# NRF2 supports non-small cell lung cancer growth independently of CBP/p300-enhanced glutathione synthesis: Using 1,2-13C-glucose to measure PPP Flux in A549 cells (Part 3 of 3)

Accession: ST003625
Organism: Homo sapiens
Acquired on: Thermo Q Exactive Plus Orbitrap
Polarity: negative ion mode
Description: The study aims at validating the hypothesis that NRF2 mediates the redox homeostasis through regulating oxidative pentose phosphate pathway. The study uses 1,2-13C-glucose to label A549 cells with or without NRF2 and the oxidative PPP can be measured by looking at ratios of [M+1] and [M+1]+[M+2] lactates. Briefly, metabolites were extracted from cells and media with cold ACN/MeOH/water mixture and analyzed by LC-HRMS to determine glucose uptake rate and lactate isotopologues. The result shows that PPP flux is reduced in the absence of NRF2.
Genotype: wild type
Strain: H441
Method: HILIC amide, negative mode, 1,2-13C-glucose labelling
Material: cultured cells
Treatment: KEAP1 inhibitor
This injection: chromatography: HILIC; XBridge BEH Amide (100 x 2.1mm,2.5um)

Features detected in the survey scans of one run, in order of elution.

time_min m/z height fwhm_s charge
3.70 208.028 4.9e5 2 -
3.70 201.124 4.6e5 2 -
3.70 210.035 3.7e5 2 -
3.70 227.068 3.0e5 5 -
3.70 181.062 2.6e6 6 -
3.70 101.023 6.6e5 3 -
3.71 217.119 2.1e6 2 1
3.71 115.030 8.6e5 5 -
3.71 161.045 6.1e5 6 -
3.71 73.019 5.4e5 6 -
3.71 143.034 4.7e5 6 -
3.71 225.061 4.6e5 7 1
3.71 103.030 3.8e5 6 -
3.71 187.108 2.8e5 2 -
3.71 71.013 1.4e6 6 -
3.71 309.113 7.7e5 2 -
3.71 163.051 5.5e5 6 1
3.71 160.061 4.4e6 3 1
3.72 75.007 1.4e6 1 -
3.72 152.995 1.5e6 2 1
3.72 214.029 1.0e6 2 -
3.72 222.098 9.9e5 2 1
3.72 148.051 6.3e5 1 -
3.72 142.050 3.1e5 3 -
3.73 212.023 1.7e6 2 1
3.73 88.003 1.4e6 2 -
3.73 116.927 1.3e6 2 -
3.73 214.011 3.6e5 3 -
3.73 113.023 1.0e6 6 1
3.73 115.039 8.7e5 11 1
3.73 213.008 6.0e5 2 -
3.73 211.001 3.7e5 2 -
3.73 131.034 3.3e5 6 -
3.73 117.055 3.3e5 11 -
3.73 241.181 3.1e5 18 -
3.73 102.018 3.0e5 2 -
3.74 116.034 3.2e6 2 1
3.74 271.095 1.3e6 5 1
3.74 212.004 7.8e5 2 -
3.74 215.014 4.6e5 2 -
3.74 266.088 4.4e5 3 -
3.74 220.082 4.0e5 3 -
3.74 145.041 3.9e5 5 -
3.74 179.055 2.8e6 6 -
3.74 119.034 1.7e6 8 1
3.74 121.041 1.7e6 3 1
3.74 75.007 1.6e6 2 -
3.74 101.023 1.1e6 4 -
3.74 244.023 8.2e5 3 -
3.74 269.088 7.9e5 5 1
3.74 129.055 7.2e5 6 -
3.74 273.101 4.7e5 5 -
3.75 114.935 3.0e6 5 -
3.75 74.023 1.7e6 2 -
3.75 230.007 1.6e6 3 1
3.75 328.116 1.2e6 2 1
3.75 326.109 1.2e6 2 1
3.75 228.049 1.1e6 3 1
3.75 104.034 7.4e5 2 -
3.75 274.034 4.7e5 3 -
3.75 367.136 4.5e5 2 -
3.75 209.066 4.3e5 3 -
3.75 356.120 3.9e5 2 -
3.75 331.055 2.0e6 2 1
3.75 61.017 2.0e6 3 -
3.75 214.033 1.9e6 2 1
3.75 98.024 1.6e6 3 1
3.75 116.933 1.5e6 6 -
3.75 315.081 9.2e5 2 1
3.75 84.044 4.5e5 2 -
3.75 258.060 3.9e5 2 -
3.75 276.040 3.8e5 2 -
3.75 317.088 3.3e5 1 -
3.75 260.066 3.3e5 2 -
3.75 320.092 2.3e6 3 1
3.75 128.004 5.2e5 8 -
3.75 123.901 4.5e5 4 -
3.75 337.906 2.9e5 6 -
3.76 134.046 4.0e6 6 -
3.76 168.989 3.2e6 9 1
3.76 212.979 1.2e6 8 1
3.76 232.005 9.6e5 6 1
3.76 143.070 5.0e5 10 -
3.76 216.031 8.5e5 4 1
3.76 61.987 4.0e5 6 -
3.77 65.013 1.6e6 10 -
3.77 140.985 3.8e5 9 -
3.78 253.056 3.6e5 5 -
3.78 91.002 2.9e5 2 -
3.78 386.045 3.3e5 2 -
3.79 282.999 4.1e6 2 1
3.79 297.015 3.1e6 3 1
3.79 267.025 2.2e6 2 1
3.79 281.041 1.6e6 2 1
3.79 437.039 7.5e5 2 -
3.79 380.976 4.3e5 2 -
3.79 327.025 4.2e5 2 -
3.79 172.957 3.3e5 7 -
3.79 297.280 3.0e5 8 -
3.79 394.992 3.0e5 2 -
3.79 135.050 2.9e5 12 -
3.80 185.118 3.7e5 11 -
3.80 112.984 3.9e6 2 -
3.80 129.055 6.2e5 27 -
3.80 213.149 2.9e5 10 -
3.81 114.935 1.8e6 3 -
3.81 366.036 7.9e5 2 -
3.81 196.022 2.4e6 2 1
3.81 279.060 7.8e5 2 1
3.81 256.023 5.1e5 2 -
3.81 263.097 3.4e5 3 1
3.81 187.001 3.2e5 4 -
3.81 221.030 3.1e5 6 -
3.81 258.030 3.0e5 2 -
3.81 156.983 3.0e5 4 -
3.82 295.034 2.7e6 2 1
3.82 210.038 2.7e6 2 1
3.82 315.042 4.4e5 2 -
3.82 213.186 3.3e5 6 -
3.82 129.031 2.8e5 2 -
3.82 156.995 2.8e5 4 -
3.82 336.971 8.2e5 2 -
3.82 238.994 7.4e5 3 -
3.82 246.021 5.4e5 7 -
3.82 157.054 4.8e5 2 -
3.82 308.940 4.5e5 3 -
3.82 420.933 4.1e5 2 -
3.82 310.898 3.3e5 3 -
3.82 143.030 3.1e5 2 -
3.82 438.904 3.1e5 2 -
3.82 142.980 2.9e5 4 -
3.82 129.962 2.9e5 1 -
3.82 323.990 2.9e5 2 -
3.83 338.929 2.3e6 2 1
3.83 352.945 2.2e6 2 1
3.83 240.952 1.1e6 3 -
3.83 324.914 1.1e6 2 -
3.83 436.906 8.0e5 2 -
3.83 322.955 7.9e5 3 -
3.83 450.922 6.3e5 2 -
3.83 422.891 5.6e5 2 -
3.83 224.978 5.2e5 4 -
3.83 156.997 4.7e5 3 -
3.83 226.936 4.3e5 2 -
3.83 166.028 3.3e5 2 -
3.83 434.948 3.2e5 2 -
3.83 156.983 4.9e5 2 -
3.83 156.985 4.8e5 2 -
3.83 265.075 4.0e5 3 -
3.83 159.991 2.9e5 3 -
3.83 142.968 2.8e5 4 -
3.84 79.956 3.1e6 1 -
3.84 119.016 8.9e5 8 -
3.84 267.082 4.1e5 1 -
3.84 291.006 3.1e6 1 -
3.84 126.010 2.6e6 1 -
3.84 191.994 1.3e6 3 -
3.84 229.084 7.7e5 2 -
3.84 310.115 7.1e5 3 -
3.84 251.995 6.1e5 1 -
3.84 227.077 5.8e5 1 -
3.84 311.014 4.0e5 3 -
3.84 300.158 3.9e5 2 -
3.84 130.930 3.5e5 3 -
3.84 293.013 2.9e5 1 -
3.84 165.067 2.8e5 2 -
3.85 312.121 1.4e6 3 -
3.85 146.081 7.9e5 2 -
3.85 153.066 7.7e5 2 -
3.85 320.092 7.2e5 2 -
3.85 273.110 6.7e5 2 -
3.85 310.106 4.9e5 2 -
3.85 332.130 4.4e5 1 -
3.85 254.002 4.1e5 3 -
3.85 275.032 3.2e5 1 -
3.85 308.093 4.4e6 2 -
3.85 123.008 4.7e5 3 -
3.85 94.980 4.3e5 3 -
3.85 487.142 4.3e5 1 -
3.86 537.007 4.3e6 1 1
3.86 306.087 3.7e6 2 -
3.86 125.003 3.5e6 2 -
3.86 499.052 2.3e6 1 -
3.86 290.972 1.2e6 2 -
3.86 273.000 6.3e5 1 -
3.86 737.934 5.3e5 2 -
3.86 372.936 3.7e5 2 -
3.86 368.981 3.5e5 2 -
3.86 171.065 3.4e5 1 -
3.86 306.078 4.3e6 1 -
3.86 574.963 3.6e6 2 1
3.86 614.916 1.3e6 2 -
3.86 106.980 1.2e6 2 -
3.86 81.952 7.7e5 2 -
3.86 411.993 7.5e5 1 -
3.86 433.975 6.7e5 2 -
3.86 699.978 6.1e5 1 -
3.86 125.956 4.5e5 1 -
3.86 531.951 3.0e5 2 -
3.87 612.919 3.3e6 2 -
3.87 311.115 1.9e6 1 -
3.87 95.980 4.1e5 4 -
3.87 71.745 4.1e5 1 -
3.87 197.939 3.5e5 3 -
3.87 279.042 3.1e6 2 -
3.87 468.916 2.9e6 2 -
3.87 384.955 2.7e6 2 -
3.87 547.926 2.7e6 2 -
3.87 206.010 2.7e6 3 -
3.87 533.910 1.8e6 2 -
3.87 370.939 1.6e6 2 -
3.87 182.074 1.4e6 2 -
3.87 298.142 1.2e6 1 -
3.87 549.923 9.1e5 2 -
3.87 645.903 7.5e5 2 -
3.87 241.084 7.2e5 2 -
3.87 386.953 7.0e5 2 -
3.87 631.887 6.9e5 2 -
3.87 303.179 6.4e5 2 -
3.87 710.896 5.6e5 1 -
3.87 647.900 5.6e5 1 -
3.87 73.028 5.5e5 24 -
3.87 121.041 4.8e5 1 -
3.87 343.037 4.7e5 3 -
3.87 311.296 3.8e5 6 -
3.87 568.891 3.5e5 2 -
3.87 466.958 2.9e5 2 -
3.88 482.932 4.1e6 2 1
3.88 115.030 2.7e6 2 -
3.88 580.909 1.8e6 2 -
3.88 566.894 1.4e6 2 -
3.88 227.068 9.6e5 2 -
3.88 470.914 9.1e5 2 -
3.88 184.081 8.9e5 2 -
3.88 179.055 8.6e5 3 -
3.88 145.041 8.5e5 2 -
3.88 157.053 8.5e5 1 -
3.88 454.901 7.0e5 3 -
3.88 582.907 6.4e5 2 -
3.88 113.023 5.2e5 1 -
3.88 303.988 5.1e5 2 -
3.88 552.877 5.0e5 1 -
3.88 73.025 4.6e5 4 -
3.88 729.863 3.6e5 2 -
3.88 86.032 3.5e5 1 -
3.88 95.981 3.3e5 4 -
3.88 74.031 3.0e5 2 -
3.88 403.923 4.2e6 2 1
3.88 186.099 4.0e6 4 -
3.88 319.961 2.8e6 2 -
3.88 305.946 1.5e6 2 -
3.88 389.907 1.3e6 2 -
3.88 503.898 9.2e5 2 -
3.88 232.105 6.4e5 3 -
3.88 585.861 5.9e5 1 -
3.88 615.891 5.8e5 1 -
3.88 246.121 5.7e5 2 -
3.88 72.018 3.9e5 2 -
3.89 515.915 3.3e6 2 1
3.89 214.048 3.1e6 4 -
3.89 501.900 3.0e6 2 -
3.89 613.893 1.4e6 1 -
3.89 599.877 1.2e6 2 -
3.89 61.025 9.2e5 2 -
3.89 487.884 9.1e5 2 -
3.89 142.968 7.8e5 1 -
3.89 185.093 7.5e5 3 -
3.89 711.870 5.8e5 2 -
3.89 601.875 4.6e5 1 -
3.89 376.021 3.5e5 4 -
3.89 489.882 3.5e5 1 -
3.89 216.046 3.2e5 3 -
3.89 255.196 2.9e5 2 -
3.89 156.982 1.3e6 6 -
3.89 697.854 4.5e5 1 -
3.89 395.987 3.8e5 2 -
3.90 200.032 1.3e6 4 -
3.90 264.028 7.1e5 3 -
3.90 187.103 3.3e5 7 -
3.90 148.065 2.8e5 3 -
3.90 522.866 9.7e5 4 -
3.90 342.925 4.3e5 4 -
3.90 423.894 4.3e5 6 -
3.90 341.931 4.3e5 6 -
3.90 312.896 3.4e5 4 -
3.91 218.022 6.9e5 3 -
3.91 647.880 5.3e5 7 -
3.91 413.977 2.8e5 2 -
3.91 226.936 1.7e6 7 -
3.91 278.044 1.5e6 4 1
3.91 310.898 1.0e6 5 -
3.91 744.854 9.5e5 6 -
3.91 410.873 3.5e5 5 -
3.91 454.918 7.9e5 7 -
3.91 730.839 7.9e5 6 1
3.91 356.941 6.3e5 8 -
3.91 716.822 5.1e5 3 -
3.91 552.896 5.0e5 6 -
3.92 422.891 4.8e6 7 -
3.92 632.861 3.0e6 6 1
3.92 520.868 2.4e6 6 1
3.92 424.889 1.4e6 6 -
3.92 618.845 1.2e6 6 1
3.92 187.001 6.1e5 9 -
3.92 60.990 4.0e5 3 -
3.92 604.829 3.9e5 3 -
3.92 636.858 3.3e5 6 -
3.92 520.908 3.1e5 3 -
3.92 97.976 3.1e5 8 -
3.92 198.017 5.1e6 3 1
3.92 646.877 3.3e6 7 -
3.92 115.058 2.8e6 4 -
3.92 648.875 1.6e6 6 1
3.92 408.875 1.1e6 5 -
3.92 506.852 6.8e5 3 -
3.92 589.926 5.5e5 3 -
3.92 746.852 4.5e5 6 -
3.92 379.956 3.9e5 2 -
3.92 506.968 3.5e5 3 -
3.92 701.919 3.4e5 3 -
3.93 407.987 2.4e6 3 1
3.93 491.949 1.0e6 3 -
3.93 310.010 9.7e5 3 1
3.93 477.933 3.3e5 3 -
3.93 605.940 3.0e5 4 -
3.93 393.972 1.3e6 3 -
3.93 603.942 8.6e5 3 -
3.93 267.075 3.3e5 2 -
3.93 171.138 2.8e5 2 -
3.94 505.964 1.6e6 3 -
3.94 196.059 7.1e5 4 -
3.94 507.962 4.5e5 3 -
3.94 295.995 4.3e5 4 -
3.94 193.056 2.9e5 2 -
3.94 73.019 9.7e5 3 -
3.94 493.947 2.9e5 3 -
3.95 355.946 8.7e5 7 -
3.95 241.084 3.5e5 3 -
3.95 91.030 4.2e6 4 -
3.95 163.051 1.6e6 3 -
3.95 139.975 9.5e5 9 -
3.95 440.903 5.3e5 6 -
3.95 538.880 4.0e5 6 -
3.95 339.061 3.5e5 2 -
3.95 156.984 2.0e6 5 -
3.95 71.013 9.7e5 3 -
3.95 156.999 8.2e5 7 -
3.95 142.979 6.9e5 4 -
3.95 103.030 6.2e5 7 -
3.95 156.975 3.3e5 1 -
3.95 121.041 3.0e5 2 -
3.96 72.019 4.1e5 3 -
3.96 118.055 2.8e5 3 -
3.96 61.017 3.6e6 9 -
3.96 156.928 1.8e6 2 -
3.96 61.025 7.9e5 3 -
3.96 92.042 7.8e5 3 -
3.96 142.919 7.2e5 6 -
3.96 105.048 5.0e5 3 -
3.96 104.042 4.3e5 3 -
3.96 189.008 3.3e5 3 -
3.97 124.065 1.9e6 3 -
3.97 156.983 1.8e6 4 -
3.97 117.048 1.1e6 3 -
3.97 93.048 6.9e5 3 -
3.97 91.036 6.5e5 2 -
3.97 166.076 4.8e5 3 -
3.97 344.098 4.3e5 3 -
3.98 167.082 7.2e5 3 -
3.98 73.025 5.7e5 2 -
3.98 157.053 1.9e6 4 -
3.98 156.995 1.5e6 9 -
3.98 132.945 1.3e6 6 -
3.98 142.981 6.6e5 6 -
3.98 118.930 5.6e5 6 -
3.98 328.900 4.5e5 1 -
3.98 134.942 4.3e5 4 -
4.00 630.903 7.0e5 5 -
4.00 324.953 3.3e5 5 -
4.00 616.887 5.2e5 8 -
4.00 157.003 2.8e5 5 -
4.01 434.948 3.0e6 7 1
4.01 238.994 2.4e6 7 -
4.01 420.933 1.9e6 9 1
4.01 156.984 1.5e6 2 -
4.01 156.926 1.3e6 4 -
4.01 532.925 1.1e6 8 1
4.01 518.910 8.5e5 8 1
4.01 142.980 5.8e5 3 -
4.01 142.969 4.4e5 1 -
4.01 504.894 3.4e5 9 -
4.01 336.971 3.8e6 8 1
4.01 406.917 5.0e5 8 -
4.01 297.280 3.6e5 19 -
4.02 61.017 3.7e6 4 -
4.02 185.118 4.7e5 17 -
4.02 157.123 3.4e5 14 -
4.02 322.955 2.0e6 8 1
4.02 199.170 3.4e5 14 -
4.02 114.935 1.5e6 2 -
